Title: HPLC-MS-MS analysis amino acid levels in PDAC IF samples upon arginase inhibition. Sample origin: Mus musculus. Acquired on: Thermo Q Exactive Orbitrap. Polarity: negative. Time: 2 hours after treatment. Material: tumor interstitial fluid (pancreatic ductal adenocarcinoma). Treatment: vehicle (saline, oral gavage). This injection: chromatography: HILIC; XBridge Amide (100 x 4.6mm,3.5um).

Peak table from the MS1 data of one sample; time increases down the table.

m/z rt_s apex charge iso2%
423.294 187 4.7e4 - -
437.310 187 3.8e4 - -
461.210 187 3.3e4 - -
465.340 187 3.1e4 - -
473.309 187 2.5e4 - -
457.279 187 2.3e4 - -
337.312 187 2.1e4 - -
473.283 189 2.9e5 1 6
347.187 189 2.2e5 1 -
265.108 189 1.9e5 1 -
395.263 189 1.1e5 1 -
261.186 189 9.6e4 - -
167.072 189 9.4e4 - -
349.242 189 5.5e4 - -
341.180 189 5.1e4 - -
335.227 189 4.6e4 - -
479.321 189 4.4e4 - -
451.326 189 3.3e4 - -
462.964 189 2.8e4 - -
421.278 189 2.7e4 - -
213.186 189 2.5e4 - -
271.228 189 1.7e4 - -
265.075 190 7.0e5 1 -
421.227 190 6.1e5 1 -
321.211 190 5.2e5 1 -
307.195 190 5.0e5 1 -
367.232 190 2.8e5 1 -
381.247 190 2.6e5 1 -
351.221 190 1.6e5 1 -
215.015 190 6.4e4 - -
365.237 190 6.3e4 - -
409.279 190 5.9e4 - -
301.052 190 5.3e4 - -
407.263 190 3.3e4 - -
171.139 190 3.1e4 - -
266.889 190 3.1e4 - -
389.217 190 2.9e4 - -
327.164 190 2.7e4 - -
220.147 190 2.6e4 - -
227.165 190 1.8e4 - -
303.049 190 1.7e4 - -
337.206 192 6.2e5 1 -
353.216 192 3.4e5 1 -
166.041 192 1.4e5 - -
489.395 192 1.2e5 1 -
159.939 192 1.2e5 - -
473.400 192 1.1e5 1 -
91.022 192 1.0e5 - -
149.010 192 1.0e5 - -
156.998 192 7.2e4 - -
437.258 192 6.7e4 - -
225.025 192 3.9e4 - -
217.012 192 3.8e4 - -
487.380 192 3.0e4 - -
180.038 192 2.6e4 - -
403.232 192 2.5e4 - -
409.263 192 2.4e4 - -
186.077 192 1.9e4 - -
257.819 193 2.5e5 - -
323.190 193 1.9e5 1 -
96.959 193 5.0e4 - -
317.176 193 3.3e4 - -
148.953 195 3.2e5 - -
255.822 195 2.4e5 - -
153.869 195 2.3e5 - -
381.232 195 2.2e5 - -
155.866 195 1.7e5 - -
105.989 195 1.1e5 - -
367.216 195 8.7e4 - -
335.060 195 8.3e4 - -
259.816 195 7.7e4 - -
166.835 195 6.4e4 - -
154.869 195 3.1e4 - -
459.327 195 2.8e4 - -
137.892 196 2.5e5 - -
167.837 196 2.2e5 - -
164.840 196 1.4e5 - -
162.843 196 1.3e5 - -
363.125 196 7.7e4 - -
259.099 196 5.6e4 - -
224.028 196 5.4e4 - -
275.005 196 4.4e4 - -
365.216 196 3.3e4 - -
417.211 198 4.3e5 - -
132.900 198 3.8e5 - -
443.247 198 3.4e5 1 -
423.162 198 2.2e5 - -
225.062 198 1.2e5 - -
425.259 198 1.2e5 - -
176.843 198 8.0e4 - -
437.177 198 7.2e4 - -
170.833 198 6.7e4 - -
81.298 198 5.3e4 - -
138.890 198 5.0e4 - -
168.833 198 4.9e4 - -
397.227 199 3.9e5 - -
195.811 199 3.2e5 - -
160.935 199 2.3e5 - -
409.147 199 2.3e5 - -
199.805 199 2.0e5 - -
